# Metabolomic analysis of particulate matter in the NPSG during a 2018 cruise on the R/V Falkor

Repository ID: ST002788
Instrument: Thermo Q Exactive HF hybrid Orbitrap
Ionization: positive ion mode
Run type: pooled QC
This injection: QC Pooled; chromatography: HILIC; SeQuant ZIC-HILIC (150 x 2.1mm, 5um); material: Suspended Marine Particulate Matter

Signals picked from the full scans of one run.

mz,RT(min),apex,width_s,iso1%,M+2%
169.050,12.27,7.8e4,202,-,-
160.013,12.27,5.9e4,83,-,-
130.933,12.27,5.0e4,43,-,-
140.997,12.27,4.7e4,11,-,-
225.124,12.29,5.7e4,63,-,-
439.995,12.29,5.4e4,31,-,-
207.138,12.29,5.2e4,24,-,-
313.165,12.29,4.8e4,13,-,-
137.096,12.30,3.0e5,513,-,-
130.086,12.30,2.0e5,545,-,-
138.055,12.30,6.4e4,81,-,-
153.102,12.30,5.0e4,30,-,-
335.190,12.30,4.4e4,30,-,-
211.133,12.32,2.6e5,509,-,-
91.055,12.32,2.3e5,579,-,-
188.128,12.32,1.6e5,208,-,-
290.196,12.32,9.0e4,124,-,-
210.113,12.32,7.5e4,146,-,-
360.238,12.32,6.0e4,145,-,-
153.128,12.32,5.7e4,72,-,-
285.030,12.32,5.7e4,71,-,-
292.139,12.33,6.0e4,61,-,-
83.050,12.33,5.3e4,70,-,-
149.133,12.33,4.9e4,33,-,-
175.112,12.33,4.7e4,22,-,-
272.970,12.35,2.0e5,4,-,-
219.990,12.35,1.6e5,5,-,-
113.071,12.35,9.4e4,56,-,-
152.047,12.35,6.2e4,88,-,-
139.087,12.35,5.5e4,15,-,-
236.953,12.35,4.6e4,13,-,-
237.001,12.35,4.4e4,10,-,-
182.078,12.36,3.2e5,199,-,-
338.218,12.36,6.4e4,178,-,-
390.249,12.36,6.1e4,99,-,-
418.244,12.36,5.7e4,136,-,-
275.149,12.36,5.7e4,16,-,-
202.108,12.36,5.2e4,12,-,-
284.988,12.38,1.2e5,194,-,-
169.046,12.38,5.1e4,8,-,-
278.212,12.38,4.9e4,52,-,-
129.091,12.39,8.1e4,207,-,-
95.050,12.39,7.2e4,7,-,-
153.033,12.42,9.3e4,169,-,-
226.180,12.44,7.3e4,139,-,-
391.285,12.44,5.5e4,41,-,-
247.961,12.44,5.4e4,24,-,-
115.059,12.44,4.9e4,9,-,-
130.050,12.44,4.6e4,15,-,-
327.180,12.44,4.5e4,18,-,-
304.176,12.45,1.5e5,453,-,-
212.986,12.45,1.0e5,129,-,-
186.160,12.45,5.6e4,56,-,-
149.117,12.45,4.9e4,49,-,-
254.999,12.45,4.5e4,6,-,-
390.212,12.45,4.3e4,6,-,-
246.134,12.48,6.1e4,82,-,-
408.259,12.48,5.2e4,33,-,-
84.056,12.50,4.6e4,43,-,-
165.064,12.52,1.7e5,32,-,-
346.223,12.52,9.2e4,208,-,-
221.024,12.53,1.8e5,190,-,-
195.975,12.53,1.8e5,78,-,-
96.958,12.53,1.5e5,5,-,-
103.087,12.53,8.1e4,8,-,-
128.071,12.53,6.0e4,199,-,-
184.057,12.53,5.5e4,32,-,-
105.044,12.53,5.2e4,14,-,-
237.001,12.53,5.0e4,8,-,-
286.165,12.53,4.9e4,8,-,-
143.070,12.55,5.3e4,56,-,-
272.150,12.55,5.3e4,105,-,-
207.102,12.55,4.8e4,24,-,-
222.149,12.55,4.7e4,35,-,-
192.062,12.56,1.6e5,180,-,-
330.191,12.56,4.6e4,25,-,-
95.049,12.59,7.5e4,11,-,-
181.122,12.61,1.8e5,557,-,-
112.084,12.61,4.9e4,25,-,-
294.155,12.61,4.8e4,5,-,-
167.071,12.61,4.8e4,24,-,-
161.014,12.61,4.5e4,13,-,-
118.035,12.62,9.1e4,158,-,-
241.155,12.62,6.9e4,197,-,-
167.143,12.62,5.8e4,17,-,-
313.144,12.62,5.4e4,39,-,-
215.164,12.64,9.3e4,119,-,-
334.223,12.64,7.4e4,142,-,-
406.244,12.64,7.1e4,125,-,-
283.283,12.64,5.2e4,22,-,-
450.270,12.64,4.9e4,17,-,-
272.186,12.64,4.7e4,19,-,-
225.123,12.64,4.5e4,9,-,-
290.269,12.64,4.5e4,8,-,-
157.170,12.64,4.4e4,23,-,-
95.546,12.64,4.4e4,6,-,-
167.107,12.65,1.6e5,546,-,-
374.218,12.65,5.7e4,23,-,-
366.213,12.65,5.5e4,15,-,-
304.212,12.65,5.1e4,111,-,-
160.013,12.65,5.0e4,13,-,-
235.913,12.67,1.4e5,248,-,-
183.138,12.67,7.0e4,151,-,-
90.056,12.67,5.1e4,27,-,-
378.249,12.67,5.0e4,32,-,-
300.181,12.67,4.8e4,20,-,-
297.170,12.67,4.8e4,26,-,-
84.056,12.67,4.6e4,20,-,-
160.097,12.67,4.4e4,34,-,-
259.118,12.67,4.3e4,13,-,-
120.973,12.68,3.9e5,4,-,-
64.017,12.68,3.7e5,17,-,-
119.086,12.68,1.2e5,455,-,-
154.005,12.68,5.9e4,68,-,-
315.181,12.68,5.2e4,62,-,-
404.228,12.68,4.5e4,9,-,-
274.202,12.68,4.4e4,8,-,-
179.143,12.68,4.4e4,25,-,-
142.055,12.70,1.9e5,199,-,-
259.154,12.70,5.4e4,12,-,-
132.102,12.71,3.2e5,631,-,-
194.118,12.71,2.0e5,639,-,-
332.170,12.71,5.9e4,56,-,-
87.056,12.71,5.0e4,32,-,-
140.015,12.71,4.6e4,12,-,-
101.985,12.73,8.2e4,196,-,-
172.116,12.73,5.0e4,28,-,-
348.238,12.73,4.7e4,14,-,-
246.134,12.73,4.4e4,16,-,-
191.107,12.73,4.4e4,30,-,-
223.097,12.73,4.3e4,8,-,-
286.165,12.76,4.5e4,8,-,-
394.244,12.77,6.2e4,121,-,-
390.212,12.77,5.3e4,21,-,-
297.049,12.77,4.7e4,21,-,-
127.112,12.77,4.5e4,21,-,-
357.191,12.79,4.5e4,9,-,-
95.049,12.80,8.1e4,13,-,-
113.097,12.80,5.0e4,32,-,-
167.013,12.83,1.1e5,158,-,-
143.011,12.85,1.7e5,200,-,-
253.180,12.85,5.3e4,63,-,-
182.024,12.86,1.4e5,91,-,-
152.036,12.86,8.0e4,163,-,-
225.124,12.86,4.6e4,7,-,-
274.201,12.88,4.3e4,7,-,-
269.175,12.89,6.5e4,132,-,-
141.014,12.89,5.1e4,89,-,-
112.084,12.89,4.9e4,15,-,-
125.020,12.89,4.3e4,18,-,-
233.915,12.91,1.5e5,450,-,-
105.070,12.91,1.1e5,511,-,-
325.201,12.91,5.1e4,13,-,-
272.150,12.91,4.6e4,19,-,-
261.134,12.91,4.5e4,23,-,-
282.970,12.92,8.3e4,4,-,-
152.082,12.92,5.3e4,9,-,-
153.102,12.92,5.0e4,8,-,-
173.081,12.92,4.7e4,20,-,-
240.957,12.95,8.9e4,6,-,-
327.994,12.95,8.0e4,7,-,-
95.048,12.95,7.6e4,24,-,-
226.976,12.95,7.5e4,5,-,-
348.968,12.97,2.3e5,6,30,-
385.935,12.97,1.4e5,13,-,-
369.051,12.97,8.4e4,31,-,-
170.089,12.97,7.1e4,160,-,-
304.978,12.97,6.6e4,5,-,-
339.345,12.98,2.1e5,91,-,-
179.107,12.98,2.0e5,349,-,-
130.159,12.98,1.3e5,51,-,-
213.149,12.98,1.1e5,206,-,-
198.040,12.98,9.5e4,66,-,-
400.912,12.98,8.4e4,9,-,-
365.958,12.98,7.5e4,8,-,-
341.196,12.98,6.6e4,146,-,-
228.131,12.98,6.5e4,9,-,-
364.962,12.98,6.1e4,4,-,-
251.128,12.98,5.8e4,180,-,-
149.133,12.98,5.2e4,10,-,-
278.212,12.98,4.8e4,24,-,-
103.956,13.00,9.0e4,619,-,-
299.149,13.00,6.2e4,99,-,-
311.186,13.00,5.8e4,38,-,-
251.164,13.00,5.3e4,39,-,-
297.170,13.00,4.8e4,14,-,-
251.985,13.01,1.1e5,63,-,-
256.264,13.01,5.4e4,9,-,-
179.143,13.01,5.0e4,11,-,-
278.012,13.03,9.1e4,54,-,-
196.097,13.06,6.4e4,150,-,-
111.040,13.09,3.4e5,29,-,-
551.873,13.09,1.7e5,33,-,-
409.932,13.09,1.0e5,30,-,-
263.994,13.09,5.7e4,13,-,-
584.913,13.10,2.4e5,23,-,-
598.894,13.10,2.1e5,24,-,-
135.032,13.10,1.9e5,29,-,-
713.888,13.10,1.6e5,25,-,-
813.905,13.10,1.5e5,15,-,-
702.857,13.10,1.4e5,31,-,-
678.887,13.10,1.2e5,21,-,-
147.984,13.10,9.1e4,253,-,-
828.882,13.10,8.9e4,22,-,-
537.893,13.10,8.8e4,20,-,-
710.994,13.10,8.5e4,17,-,-
627.838,13.10,6.9e4,21,-,-
321.985,13.10,5.0e4,7,-,-
511.896,13.12,3.0e5,30,-,-
103.051,13.12,2.8e5,37,-,-
296.972,13.12,2.3e5,30,-,-
826.886,13.12,2.2e5,24,-,-
368.905,13.12,2.2e5,30,-,-
310.953,13.12,1.8e5,30,-,-
73.532,13.12,1.8e5,67,-,-
294.938,13.12,1.7e5,40,-,-
650.501,13.12,1.7e5,16,47,-
814.902,13.12,1.6e5,22,-,-
464.877,13.12,1.5e5,13,-,-
134.027,13.12,1.5e5,28,-,-
585.875,13.12,1.3e5,17,-,-
436.879,13.12,1.2e5,48,-,-
568.836,13.12,1.1e5,38,-,-
335.964,13.12,1.1e5,40,-,-
817.852,13.12,9.4e4,34,-,-
254.973,13.12,8.6e4,7,-,-
280.958,13.12,8.6e4,42,-,-
874.446,13.12,7.9e4,11,87,-
798.823,13.12,7.3e4,21,-,-
178.123,13.12,6.7e4,30,-,-
599.956,13.12,6.7e4,6,-,-
197.154,13.12,5.9e4,8,-,-
137.060,13.12,5.7e4,9,-,-
270.975,13.12,4.5e4,10,-,-
394.955,13.13,1.9e5,35,-,-
683.831,13.13,1.1e5,29,-,-
368.959,13.13,1.1e5,30,-,-
462.929,13.13,8.2e4,39,-,-
115.557,13.13,7.0e4,68,-,-
765.495,13.15,2.5e5,13,-,-
241.004,13.15,1.5e5,55,-,-
513.894,13.15,1.4e5,34,-,-
690.972,13.15,8.6e4,21,-,-
294.992,13.15,8.2e4,26,-,-
251.128,13.15,5.9e4,15,-,-
680.885,13.15,5.2e4,6,-,-
699.908,13.16,3.0e5,26,-,-
232.991,13.16,2.4e5,23,-,-
249.020,13.16,2.2e5,23,-,-
250.026,13.16,1.8e5,28,-,-
369.955,13.16,1.8e5,30,-,-
880.489,13.16,1.7e5,13,69,38
220.024,13.16,1.3e5,49,-,-
295.988,13.16,1.0e5,24,-,-
699.809,13.16,9.6e4,25,-,-
438.912,13.16,6.7e4,17,-,-
479.903,13.16,6.6e4,15,-,-
340.945,13.16,5.8e4,21,-,-
254.962,13.16,5.3e4,10,-,-
370.902,13.16,5.1e4,16,-,-
824.989,13.18,3.9e5,21,-,-
469.918,13.18,3.7e5,28,-,-
460.983,13.18,3.2e5,22,-,-
223.005,13.18,3.2e5,57,-,-
422.898,13.18,3.1e5,45,-,-
252.965,13.18,2.8e5,31,-,-
823.991,13.18,2.8e5,17,-,-
222.008,13.18,2.4e5,53,-,-
510.847,13.18,2.3e5,38,-,-
609.863,13.18,2.0e5,30,-,-
336.002,13.18,1.9e5,30,-,-
395.951,13.18,1.9e5,31,-,-
535.896,13.18,1.5e5,31,-,-
134.025,13.18,1.3e5,30,-,-
626.889,13.18,1.2e5,31,-,-
596.996,13.18,1.2e5,18,-,-
584.814,13.18,9.7e4,29,-,-
535.507,13.18,8.9e4,12,-,-
374.932,13.18,8.6e4,25,-,-
512.879,13.18,8.4e4,24,-,-
595.999,13.18,8.1e4,8,-,-
716.837,13.18,8.0e4,30,-,-
512.897,13.18,8.0e4,32,-,-
482.903,13.18,7.7e4,19,-,-
251.916,13.18,7.5e4,30,-,-
214.144,13.18,5.6e4,8,-,-
483.899,13.19,2.5e5,28,-,-
364.014,13.19,1.8e5,24,-,-
625.841,13.19,1.6e5,30,-,-
711.991,13.19,1.0e5,21,-,-
817.948,13.19,9.1e4,10,-,-
264.032,13.19,8.7e4,57,-,-
512.844,13.19,7.3e4,29,-,-
685.828,13.19,7.2e4,13,-,-
95.546,13.19,7.2e4,8,-,-
235.938,13.19,6.8e4,6,-,-
219.978,13.19,6.2e4,30,-,-
195.959,13.19,5.7e4,12,-,-
297.170,13.19,5.4e4,12,-,-
421.902,13.21,2.5e5,47,-,-
161.971,13.21,2.4e5,60,-,-
461.928,13.21,2.1e5,42,-,-
497.867,13.21,1.2e5,29,-,-
577.974,13.21,1.1e5,22,-,-
563.894,13.21,8.0e4,27,-,-
587.861,13.21,7.0e4,13,-,-
462.979,13.21,6.6e4,18,-,-
628.887,13.21,6.3e4,9,-,-
597.896,13.21,6.0e4,13,-,-
826.984,13.21,5.7e4,7,-,-
766.493,13.22,2.0e5,13,-,-
345.989,13.22,1.7e5,22,-,-
409.969,13.22,9.5e4,33,-,-
498.863,13.22,9.4e4,28,-,-
220.971,13.22,7.8e4,59,-,-
816.950,13.22,7.7e4,12,-,-
701.955,13.22,7.2e4,8,-,-
227.425,13.22,6.2e4,26,-,-
192.102,13.22,5.9e4,9,-,-
485.897,13.22,5.8e4,12,-,-
322.934,13.22,5.6e4,9,-,-
316.176,13.22,4.4e4,7,-,-
579.871,13.24,1.0e5,26,-,-
611.860,13.25,1.3e5,27,-,-
463.926,13.25,9.3e4,41,-,-
570.834,13.27,6.1e4,19,-,-
172.133,13.27,5.5e4,5,-,-
585.863,13.28,1.1e5,12,-,-
423.899,13.28,7.8e4,46,-,-
354.925,13.28,6.9e4,19,-,-
320.989,13.28,6.2e4,26,-,-
122.547,13.30,2.7e5,64,-,-
267.159,13.30,1.0e5,87,-,-
263.036,13.30,7.4e4,23,-,-
95.050,13.30,7.0e4,27,-,-
701.860,13.30,6.9e4,24,-,-
610.863,13.30,6.8e4,22,-,-
161.096,13.30,6.2e4,10,-,-
247.025,13.31,9.5e4,58,-,-
381.971,13.31,8.2e4,51,-,-
228.131,13.31,5.9e4,7,-,-
258.134,13.31,5.8e4,8,-,-
196.097,13.31,5.3e4,9,-,-
199.133,13.31,5.2e4,13,-,-
325.201,13.31,5.2e4,7,-,-
295.977,13.33,1.5e5,30,-,-
302.160,13.34,6.3e4,10,-,-
273.133,13.34,5.2e4,10,-,-
482.966,13.36,3.7e5,14,-,-
251.991,13.36,3.6e5,63,-,-
597.959,13.36,3.4e5,12,-,-
700.863,13.36,2.7e5,36,-,-
585.876,13.36,2.6e5,5,-,-
712.953,13.36,1.8e5,30,-,-
815.857,13.36,1.6e5,31,-,-
228.196,13.36,1.5e5,427,-,-
827.946,13.36,1.0e5,23,-,-
177.948,13.36,8.8e4,59,-,-
209.154,13.36,5.3e4,5,-,-
250.129,13.36,5.3e4,17,-,-
154.123,13.36,5.2e4,11,-,-
236.985,13.37,3.1e5,53,-,-
139.112,13.37,1.6e5,461,-,-
209.118,13.37,1.2e5,198,-,-
179.981,13.37,8.8e4,46,-,-
159.017,13.37,8.2e4,94,-,-
341.196,13.37,6.3e4,10,-,-
172.097,13.37,5.7e4,7,-,-
145.986,13.39,1.7e5,610,-,-
264.014,13.39,6.6e4,36,-,-
218.139,13.39,6.2e4,5,-,-
285.170,13.43,1.0e5,195,-,-
279.961,13.43,9.5e4,43,-,-
95.546,13.43,8.2e4,7,-,-
183.034,13.43,8.0e4,143,-,-
156.984,13.43,6.9e4,20,-,-
239.164,13.43,5.6e4,171,-,-
213.099,13.45,1.2e5,59,-,-
228.160,13.46,4.8e4,8,-,-
99.056,13.48,3.8e5,4,-,-
85.077,13.48,3.6e5,6,-,-
69.045,13.48,2.3e5,6,-,-
109.076,13.48,2.1e5,4,-,-
125.108,13.48,1.5e5,124,-,-
104.082,13.48,1.1e5,57,-,-
167.071,13.51,8.6e4,45,-,-
95.050,13.51,8.5e4,9,-,-
168.102,13.51,7.8e4,173,-,-
152.047,13.51,6.1e4,7,-,-
251.128,13.51,5.3e4,7,-,-
125.096,13.52,1.9e5,523,-,-
110.061,13.52,1.0e5,497,-,-
255.159,13.52,1.0e5,299,-,-
404.987,13.52,9.3e4,56,-,-
210.113,13.52,6.0e4,210,-,-
271.154,13.54,9.2e4,270,-,-
269.175,13.54,6.6e4,87,-,-
263.994,13.54,5.6e4,8,-,-
325.201,13.54,5.1e4,14,-,-
127.087,13.55,3.8e5,4,-,-
